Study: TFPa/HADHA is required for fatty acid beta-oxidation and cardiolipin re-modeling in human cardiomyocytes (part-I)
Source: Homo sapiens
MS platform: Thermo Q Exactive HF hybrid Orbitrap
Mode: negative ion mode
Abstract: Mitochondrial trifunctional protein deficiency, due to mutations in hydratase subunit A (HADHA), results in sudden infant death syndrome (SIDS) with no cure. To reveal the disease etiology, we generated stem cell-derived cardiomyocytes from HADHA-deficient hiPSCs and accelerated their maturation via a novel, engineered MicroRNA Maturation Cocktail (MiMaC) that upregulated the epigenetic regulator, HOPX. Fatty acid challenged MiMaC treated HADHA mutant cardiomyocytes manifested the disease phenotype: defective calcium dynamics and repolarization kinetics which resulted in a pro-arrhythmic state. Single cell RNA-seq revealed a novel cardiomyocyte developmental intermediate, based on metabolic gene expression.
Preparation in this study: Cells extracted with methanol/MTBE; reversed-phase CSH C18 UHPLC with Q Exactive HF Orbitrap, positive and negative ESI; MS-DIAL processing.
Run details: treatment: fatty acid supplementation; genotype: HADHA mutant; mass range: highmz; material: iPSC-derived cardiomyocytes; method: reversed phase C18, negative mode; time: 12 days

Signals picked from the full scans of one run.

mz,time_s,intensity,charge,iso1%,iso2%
1543.294,435,4.9e4,1,102,-
1558.310,435,3.0e4,1,49,-
1826.380,435,2.8e4,-,-,-
1723.309,435,2.1e4,-,-,-
1773.390,435,9.5e4,-,-,-
1742.373,435,6.3e4,-,-,-
1630.386,435,2.3e4,1,40,-
1733.432,435,2.2e4,-,-,-
1711.388,435,5.5e4,-,-,-
1842.374,435,2.1e4,-,-,-
1545.301,435,2.4e4,-,-,-
1833.369,435,3.0e4,-,-,-
1749.349,435,6.2e4,-,-,-
1712.384,435,3.6e4,-,-,-
1778.370,435,2.8e4,-,-,-
1794.385,435,2.5e4,1,103,62
1856.382,435,2.4e4,-,-,-
1714.378,435,2.4e4,-,-,-
1829.371,435,2.1e4,1,102,-
1831.346,436,2.2e4,-,-,-
1391.904,445,2.1e4,-,-,-
1365.899,446,6.2e4,1,80,36
1425.924,447,2.9e4,1,81,38
1474.258,447,2.1e4,1,95,62
1448.241,448,4.5e4,1,98,-
1458.312,448,3.4e4,1,115,-
1354.258,448,1.1e5,1,94,43
1340.241,448,3.6e4,1,96,52
1622.375,448,3.2e4,1,103,57
1268.222,449,1.1e5,1,94,48
1321.330,449,5.5e4,1,123,-
1328.243,449,5.1e4,1,97,-
1314.226,449,2.2e4,1,89,-
1304.198,449,1.1e5,1,95,74
1341.320,450,3.9e4,1,70,35
1338.320,450,3.8e4,1,123,-
1314.301,450,2.7e4,-,-,-
1242.207,450,2.1e4,-,-,-
1311.301,450,2.1e4,1,124,-
1340.320,451,5.1e4,-,-,-
1313.300,451,3.8e4,-,-,-
1278.182,451,3.1e4,1,98,70
1315.300,451,2.3e4,-,-,-
1243.210,451,2.3e4,-,-,-
1390.890,455,2.9e4,-,-,-
1367.905,455,9.1e4,1,85,41
1389.887,455,3.4e4,-,-,-
1463.961,455,2.2e4,1,63,-
1461.948,456,2.4e4,1,95,-
1417.920,458,5.8e4,1,78,-
1393.920,460,7.9e4,-,-,-
1415.901,460,3.0e4,1,92,-
1394.924,462,6.9e4,-,-,-
1491.932,465,3.1e4,1,98,48
1415.340,474,6.5e4,-,-,-
1389.319,474,4.7e4,1,68,-
1343.905,474,3.7e4,1,84,-
1385.321,474,3.7e4,-,-,-
1417.339,474,2.9e4,1,54,27
1387.320,475,7.0e4,1,85,-
1412.341,475,6.2e4,1,123,-
1386.322,475,4.9e4,-,-,-
1416.339,475,4.4e4,-,-,-
1395.349,476,4.0e4,1,129,-
1526.897,476,2.8e4,-,-,-
1433.955,477,5.0e4,1,81,41
1525.895,477,2.7e4,-,-,-
1441.917,477,1.6e5,1,93,-
1392.905,478,1.1e5,-,-,-
1391.901,479,1.3e5,-,-,-
1518.952,479,1.0e5,-,-,-
1348.547,479,6.0e4,-,-,-
1550.940,479,5.7e4,-,-,-
1332.061,479,3.1e4,1,34,-
1660.327,479,2.4e4,-,-,-
1517.949,479,1.1e5,-,-,-
1330.058,479,6.8e4,1,92,-
1347.042,479,6.4e4,2,170,-
1349.046,479,3.6e4,1,17,-
1276.343,479,3.3e4,1,119,82
1263.325,479,2.9e4,1,70,43
1543.960,479,2.5e4,1,96,-
1536.927,479,2.4e4,1,70,-
1659.819,479,2.4e4,1,81,-
1576.914,480,2.1e4,-,-,-
1499.914,480,1.7e5,1,94,69
1322.034,480,1.6e5,2,165,-
1485.904,480,8.2e4,1,82,39
1549.934,480,7.2e4,-,-,-
1439.897,480,6.3e4,-,-,-
1567.904,480,4.7e4,1,80,-
1535.924,480,2.9e4,-,-,-
1275.342,480,2.8e4,-,-,-
1634.318,480,2.7e4,2,180,-
1261.326,480,2.2e4,1,117,-
1222.912,480,2.1e4,-,-,-
1618.925,480,2.1e4,-,-,-
1475.876,481,6.6e4,1,90,76
1581.924,481,6.2e4,1,99,-
1373.051,481,3.1e4,2,110,-
